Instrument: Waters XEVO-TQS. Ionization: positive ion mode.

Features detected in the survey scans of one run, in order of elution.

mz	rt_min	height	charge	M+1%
179.602	3.62	9.8e6	-	-
181.587	3.62	8.8e6	-	-
60.420	3.62	8.6e6	-	-
240.565	3.62	8.5e6	-	-
240.629	3.62	6.1e6	-	-
55.552	3.62	5.2e6	-	-
240.693	3.62	4.9e6	-	-
56.385	3.62	4.9e6	-	-
173.647	3.62	4.5e6	-	-
60.612	3.62	4.4e6	-	-
150.144	3.62	4.3e6	-	-
111.335	3.62	3.8e6	-	-
83.028	3.62	3.7e6	-	-
234.546	3.62	3.6e6	-	-
252.988	3.62	3.4e6	-	-
251.195	3.62	3.4e6	-	-
128.947	3.62	2.9e6	-	-
200.351	3.62	2.9e6	-	-
199.518	3.62	2.8e6	-	-
142.651	3.62	2.7e6	-	-
196.828	3.62	2.5e6	-	-
129.267	3.62	2.4e6	-	-
147.839	3.62	2.1e6	-	-
59.011	3.65	3.8e7	-	-
58.947	3.65	3.7e7	-	-
59.203	3.65	3.3e7	-	-
60.100	3.65	3.0e7	-	-
59.972	3.65	3.0e7	-	-
59.844	3.65	2.9e7	-	-
59.331	3.65	2.7e7	-	-
145.469	3.65	2.6e7	-	-
59.587	3.65	2.2e7	-	-
59.651	3.65	2.2e7	-	-
144.316	3.65	9.1e6	-	-
56.065	3.65	8.4e6	-	-
56.193	3.65	7.7e6	-	-
55.745	3.65	7.3e6	-	-
55.809	3.65	6.5e6	-	-
221.931	3.65	5.6e6	-	-
199.390	3.65	5.3e6	-	-
198.814	3.65	5.1e6	-	-
198.686	3.65	5.0e6	-	-
178.321	3.65	4.8e6	-	-
180.115	3.65	4.7e6	-	-
222.251	3.65	4.7e6	-	-
83.156	3.65	4.5e6	-	-
182.420	3.65	4.4e6	-	-
240.757	3.65	4.3e6	-	-
142.972	3.65	4.1e6	-	-
83.092	3.65	4.0e6	-	-
198.750	3.65	4.0e6	-	-
60.804	3.65	3.9e6	-	-
222.379	3.65	3.8e6	-	-
60.996	3.65	3.8e6	-	-
279.562	3.65	3.7e6	-	-
149.952	3.65	3.6e6	-	-
82.900	3.65	3.4e6	-	-
60.484	3.65	3.4e6	-	-
453.019	3.65	3.3e6	-	-
82.964	3.65	3.1e6	-	-
82.772	3.65	3.0e6	-	-
55.488	3.65	3.0e6	-	-
184.533	3.65	2.9e6	-	-
158.213	3.65	2.8e6	-	-
147.583	3.65	2.8e6	-	-
149.824	3.65	2.7e6	-	-
189.464	3.65	2.6e6	-	-
59.075	3.69	3.8e7	-	-
58.883	3.69	3.5e7	-	-
59.267	3.69	3.3e7	-	-
58.627	3.69	2.5e7	-	-
55.873	3.69	7.1e6	-	-
147.519	3.69	6.7e6	-	-
60.676	3.69	4.8e6	-	-
222.059	3.69	4.6e6	-	-
60.548	3.69	3.6e6	-	-
221.739	3.69	3.4e6	-	-
285.325	3.69	3.4e6	-	-
60.868	3.69	3.4e6	-	-
221.803	3.69	3.3e6	-	-
237.492	3.69	3.0e6	-	-
128.755	3.69	2.9e6	-	-
138.617	3.69	2.9e6	-	-
129.011	3.69	2.9e6	-	-
157.957	3.69	2.9e6	-	-
59.139	3.72	3.8e7	-	-
58.819	3.72	3.5e7	-	-
59.908	3.72	3.3e7	-	-
58.755	3.72	3.2e7	-	-
58.691	3.72	3.1e7	-	-
60.164	3.72	2.9e7	-	-
59.715	3.72	2.6e7	-	-
59.779	3.72	2.5e7	-	-
60.292	3.72	2.3e7	-	-
60.228	3.72	2.2e7	-	-
59.395	3.72	2.1e7	-	-
59.523	3.72	1.8e7	-	-
58.563	3.72	1.7e7	-	-
58.499	3.72	1.3e7	-	-
59.459	3.72	1.3e7	-	-
55.937	3.72	8.2e6	-	-
56.129	3.72	7.6e6	-	-
56.001	3.72	7.6e6	-	-
56.257	3.72	7.4e6	-	-
61.060	3.72	5.8e6	-	-
55.616	3.72	5.6e6	-	-
139.193	3.72	4.4e6	-	-
222.187	3.72	4.4e6	-	-
83.220	3.72	3.8e6	-	-
149.760	3.72	3.5e6	-	-
189.336	3.72	2.7e6	-	-
74.062	3.72	2.6e6	-	-
188.183	3.72	2.6e6	-	-
234.482	3.72	2.5e6	-	-
60.740	3.76	5.2e6	-	-
178.257	3.76	3.8e6	-	-
147.647	3.76	3.3e6	-	-
226.734	3.76	2.7e6	-	-
110.759	3.79	2.7e6	-	-
140.026	3.82	7.9e6	-	-
173.711	3.82	2.7e6	-	-
250.619	3.82	2.5e6	-	-
139.898	3.86	8.1e6	-	-
139.770	3.86	7.6e6	-	-
140.154	3.86	7.3e6	-	-
139.642	3.86	6.5e6	-	-
199.902	3.86	2.6e6	-	-
184.469	3.86	2.3e6	-	-
167.115	3.86	2.0e6	-	-
139.962	3.89	6.8e6	-	-
284.877	3.89	2.9e6	-	-
285.261	3.89	2.7e6	-	-
140.410	3.89	2.0e6	-	-
176.977	3.93	3.1e6	-	-
172.686	3.93	3.1e6	-	-
177.041	3.93	3.1e6	-	-
453.595	3.93	2.9e6	-	-
452.955	3.93	2.8e6	-	-
177.425	3.93	2.5e6	-	-
176.785	3.93	2.4e6	-	-
233.329	3.93	2.4e6	-	-
188.888	3.93	1.7e6	-	-
176.849	3.96	2.9e6	-	-
199.582	3.96	2.7e6	-	-
178.065	3.96	2.7e6	-	-
157.893	3.96	2.5e6	-	-
60.036	3.99	2.8e7	-	-
59.715	3.99	2.2e7	-	-
59.523	3.99	1.8e7	-	-
58.499	3.99	1.4e7	-	-
147.454	3.99	1.1e7	-	-
58.434	3.99	8.4e6	-	-
56.129	3.99	7.8e6	-	-
146.302	3.99	6.9e6	-	-
55.681	3.99	6.6e6	-	-
181.587	3.99	6.4e6	-	-
198.878	3.99	6.3e6	-	-
82.900	3.99	5.0e6	-	-
221.803	3.99	4.2e6	-	-
111.399	3.99	3.5e6	-	-
183.701	3.99	3.5e6	-	-
143.484	3.99	3.3e6	-	-
178.129	3.99	2.7e6	-	-
73.805	3.99	2.5e6	-	-
284.813	3.99	2.5e6	-	-
74.126	3.99	2.4e6	-	-
58.947	4.03	3.8e7	-	-
59.075	4.03	3.7e7	-	-
59.331	4.03	2.9e7	-	-
59.779	4.03	2.9e7	-	-
58.627	4.03	2.8e7	-	-
59.395	4.03	2.6e7	-	-
60.228	4.03	2.3e7	-	-
59.587	4.03	2.2e7	-	-
59.459	4.03	1.5e7	-	-
144.316	4.03	8.2e6	-	-
55.809	4.03	8.1e6	-	-
58.370	4.03	4.4e6	-	-
55.552	4.03	4.0e6	-	-
139.001	4.03	3.7e6	-	-
55.488	4.03	3.6e6	-	-
60.932	4.03	3.6e6	-	-
60.612	4.03	3.6e6	-	-
149.696	4.03	3.2e6	-	-
82.772	4.03	3.2e6	-	-
82.708	4.03	3.1e6	-	-
147.839	4.03	2.7e6	-	-
74.190	4.03	2.6e6	-	-
158.085	4.03	2.5e6	-	-
110.695	4.03	2.5e6	-	-
147.967	4.03	2.3e6	-	-
59.139	4.06	3.8e7	-	-
59.011	4.06	3.8e7	-	-
58.883	4.06	3.6e7	-	-
59.203	4.06	3.4e7	-	-
58.819	4.06	3.4e7	-	-
58.755	4.06	3.2e7	-	-
59.267	4.06	3.1e7	-	-
59.972	4.06	2.9e7	-	-
60.100	4.06	2.8e7	-	-
60.164	4.06	2.5e7	-	-
145.469	4.06	2.4e7	-	-
59.651	4.06	2.2e7	-	-
60.356	4.06	1.8e7	-	-
145.533	4.06	1.3e7	-	-
56.193	4.06	8.6e6	-	-
56.001	4.06	8.2e6	-	-
56.065	4.06	8.0e6	-	-
55.937	4.06	7.3e6	-	-
199.070	4.06	6.1e6	-	-
178.386	4.06	6.1e6	-	-
179.666	4.06	5.9e6	-	-
270.341	4.06	5.7e6	-	-
222.187	4.06	5.1e6	-	-
61.188	4.06	5.0e6	-	-
83.028	4.06	4.7e6	-	-
60.804	4.06	4.5e6	-	-
222.123	4.06	4.5e6	-	-
222.059	4.06	4.0e6	-	-
58.306	4.06	3.7e6	-	-
222.315	4.06	3.6e6	-	-
222.443	4.06	3.6e6	-	-
221.931	4.06	3.5e6	-	-
60.548	4.06	3.5e6	-	-
196.957	4.06	3.4e6	-	-
178.193	4.06	3.1e6	-	-
164.425	4.06	2.7e6	-	-
147.903	4.06	2.5e6	-	-
143.996	4.06	2.4e6	-	-
157.765	4.06	2.1e6	-	-
58.691	4.10	3.1e7	-	-
59.844	4.10	2.7e7	-	-
60.292	4.10	2.5e7	-	-
58.563	4.10	2.2e7	-	-
55.873	4.10	7.9e6	-	-
179.602	4.10	7.7e6	-	-
56.257	4.10	6.6e6	-	-
55.745	4.10	6.6e6	-	-
180.371	4.10	5.9e6	-	-
56.385	4.10	4.7e6	-	-
60.484	4.10	4.2e6	-	-
83.412	4.10	3.0e6	-	-
188.952	4.10	2.7e6	-	-
158.149	4.10	2.6e6	-	-
58.242	4.10	2.6e6	-	-
144.060	4.13	4.3e6	-	-
199.454	4.13	4.1e6	-	-
128.947	4.13	2.1e6	-	-
140.090	4.20	7.7e6	-	-
139.834	4.20	7.5e6	-	-
139.706	4.20	7.3e6	-	-
200.030	4.20	3.5e6	-	-
324.897	4.20	2.5e6	-	-
200.222	4.20	2.2e6	-	-
250.491	4.20	2.1e6	-	-
140.026	4.23	8.2e6	-	-
139.770	4.23	7.8e6	-	-
139.962	4.23	7.7e6	-	-
140.282	4.23	5.2e6	-	-
140.346	4.23	3.6e6	-	-
140.410	4.23	3.3e6	-	-
289.103	4.23	2.9e6	-	-
278.538	4.23	2.7e6	-	-
196.893	4.23	2.5e6	-	-
199.902	4.23	2.5e6	-	-
139.898	4.27	7.8e6	-	-
234.994	4.27	7.3e6	-	-
235.058	4.27	6.9e6	-	-
140.154	4.27	6.7e6	-	-
235.186	4.27	6.5e6	-	-
234.866	4.27	6.4e6	-	-
235.250	4.27	6.4e6	-	-
235.122	4.27	6.2e6	-	-
234.738	4.27	4.9e6	-	-
234.930	4.27	4.8e6	-	-
144.124	4.33	5.9e6	-	-
143.420	4.33	3.7e6	-	-
188.119	4.33	3.1e6	-	-
187.927	4.33	2.4e6	-	-
234.610	4.33	2.2e6	-	-
58.883	4.37	4.1e7	-	-
59.011	4.37	3.9e7	-	-
60.100	4.37	2.9e7	-	-
60.036	4.37	2.8e7	-	-
59.972	4.37	2.7e7	-	-
60.164	4.37	2.5e7	-	-
60.292	4.37	2.4e7	-	-
59.715	4.37	2.4e7	-	-
58.563	4.37	2.3e7	-	-
59.651	4.37	2.2e7	-	-
59.395	4.37	2.2e7	-	-
60.356	4.37	1.9e7	-	-
58.499	4.37	1.4e7	-	-
179.602	4.37	9.6e6	-	-
55.809	4.37	9.1e6	-	-
55.745	4.37	8.7e6	-	-
56.257	4.37	7.7e6	-	-
58.370	4.37	6.3e6	-	-
83.220	4.37	5.7e6	-	-
221.995	4.37	4.9e6	-	-
60.740	4.37	4.5e6	-	-
221.739	4.37	4.3e6	-	-
227.630	4.37	3.7e6	-	-
196.828	4.37	3.2e6	-	-
60.804	4.37	3.1e6	-	-
251.323	4.37	2.3e6	-	-
111.399	4.37	2.3e6	-	-
59.908	4.40	2.8e7	-	-
60.228	4.40	2.4e7	-	-
181.459	4.40	1.8e7	-	-
59.459	4.40	1.5e7	-	-
179.538	4.40	1.4e7	-	-
60.420	4.40	8.2e6	-	-
147.519	4.40	7.5e6	-	-
178.386	4.40	6.1e6	-	-
180.371	4.40	5.3e6	-	-
60.932	4.40	5.0e6	-	-
178.321	4.40	4.4e6	-	-
279.498	4.40	4.3e6	-	-
178.257	4.40	3.8e6	-	-
183.765	4.40	3.5e6	-	-
128.498	4.40	3.5e6	-	-
147.647	4.40	3.0e6	-	-
150.336	4.40	3.0e6	-	-
149.888	4.40	2.9e6	-	-
188.183	4.40	2.7e6	-	-
128.819	4.40	2.6e6	-	-
238.324	4.40	2.5e6	-	-
188.311	4.40	2.2e6	-	-
179.410	4.44	3.5e7	-	-
59.331	4.44	3.3e7	-	-
179.474	4.44	2.4e7	-	-
59.523	4.44	1.8e7	-	-
181.523	4.44	1.3e7	-	-
145.533	4.44	1.1e7	-	-
181.587	4.44	1.1e7	-	-
56.065	4.44	8.9e6	-	-
56.129	4.44	8.6e6	-	-
55.616	4.44	6.0e6	-	-
222.123	4.44	5.3e6	-	-
180.179	4.44	5.1e6	-	-
221.931	4.44	4.4e6	-	-
162.504	4.44	4.1e6	-	-
125.040	4.44	4.1e6	-	-
110.887	4.44	3.9e6	-	-
178.129	4.44	3.4e6	-	-
252.988	4.44	3.0e6	-	-
127.666	4.44	3.0e6	-	-
129.075	4.44	2.9e6	-	-
178.193	4.44	2.8e6	-	-
128.755	4.44	2.8e6	-	-
147.711	4.44	2.7e6	-	-
197.213	4.44	2.6e6	-	-
178.065	4.44	2.6e6	-	-
82.708	4.44	2.6e6	-	-
73.998	4.44	2.4e6	-	-
268.548	4.44	2.3e6	-	-
148.287	4.44	2.3e6	-	-
147.839	4.44	2.2e6	-	-
453.979	4.44	2.2e6	-	-
144.316	4.47	1.1e7	-	-
56.001	4.47	9.7e6	-	-
56.193	4.47	7.1e6	-	-
58.306	4.47	4.6e6	-	-
222.379	4.47	4.4e6	-	-
60.484	4.47	2.7e6	-	-
60.612	4.47	2.5e6	-	-
188.696	4.47	2.3e6	-	-
184.469	4.47	2.3e6	-	-
270.469	4.50	4.8e6	-	-
285.517	4.50	1.9e6	-	-
453.403	4.54	7.5e6	-	-
139.449	4.54	5.0e6	-	-
140.090	4.57	8.7e6	-	-
139.962	4.57	7.7e6	-	-
453.339	4.57	6.7e6	-	-
140.026	4.57	6.6e6	-	-
139.770	4.57	6.3e6	-	-
453.275	4.57	5.7e6	-	-
139.706	4.57	5.6e6	-	-
140.218	4.57	5.6e6	-	-
251.259	4.57	2.8e6	-	-
237.492	4.57	2.7e6	-	-
233.393	4.61	1.6e7	-	-
233.457	4.61	1.6e7	-	-
233.265	4.61	1.0e7	-	-
233.073	4.61	9.8e6	-	-
233.329	4.61	8.6e6	-	-
233.009	4.61	8.1e6	-	-
285.453	4.61	2.4e6	-	-
139.834	4.64	7.0e6	-	-
278.602	4.64	4.0e6	-	-
285.197	4.64	3.7e6	-	-
269.381	4.64	2.3e6	-	-
250.875	4.67	5.8e6	-	-
453.787	4.67	4.6e6	-	-
237.428	4.67	3.3e6	-	-
453.211	4.71	5.7e6	-	-
138.809	4.71	4.9e6	-	-
138.873	4.71	4.8e6	-	-
